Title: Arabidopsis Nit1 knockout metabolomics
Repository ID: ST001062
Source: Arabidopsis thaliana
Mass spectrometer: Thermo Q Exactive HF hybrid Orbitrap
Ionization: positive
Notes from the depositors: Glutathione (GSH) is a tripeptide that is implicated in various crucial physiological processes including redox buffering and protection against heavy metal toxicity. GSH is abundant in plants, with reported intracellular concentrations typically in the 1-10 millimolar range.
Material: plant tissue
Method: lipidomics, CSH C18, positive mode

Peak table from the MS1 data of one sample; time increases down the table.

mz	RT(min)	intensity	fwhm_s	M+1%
778.149	3.92	1.9e6	3	-
595.475	3.94	5.2e6	6	44
238.908	3.94	3.4e6	3	-
775.538	3.94	3.2e6	3	38
757.527	3.94	1.6e6	2	-
153.368	3.94	9.8e5	2	-
826.596	3.95	4.2e6	3	44
710.477	3.95	3.4e6	5	-
232.120	3.95	1.2e6	32	-
982.647	3.96	2.3e6	2	-
822.566	3.97	4.2e6	2	57
411.786	3.97	2.9e6	3	59
413.802	3.97	1.3e6	3	66
786.558	3.97	6.4e5	2	-
338.342	3.97	6.0e5	2	-
752.532	3.97	5.7e6	3	37
591.499	3.97	2.0e6	2	38
208.631	3.97	1.6e6	3	-
792.526	3.97	1.4e6	2	-
208.638	3.97	1.0e6	2	-
630.510	3.97	8.2e5	4	-
208.882	3.97	7.4e5	2	-
839.495	3.97	6.5e5	2	-
552.429	3.97	6.1e5	2	-
208.888	3.97	5.9e5	2	-
445.368	3.98	9.3e5	2	-
219.048	3.98	6.7e5	3	-
433.332	3.99	1.6e6	8	32
190.125	3.99	4.6e6	3	12
765.472	3.99	3.3e6	4	53
142.865	3.99	3.3e6	3	-
190.130	3.99	3.0e6	3	-
142.869	3.99	2.2e6	3	-
190.376	3.99	2.1e6	3	-
787.524	3.99	1.5e6	3	-
311.259	3.99	1.4e6	3	-
190.381	3.99	1.4e6	3	-
415.225	3.99	1.3e6	3	-
143.116	3.99	1.2e6	3	-
830.592	3.99	1.1e6	2	63
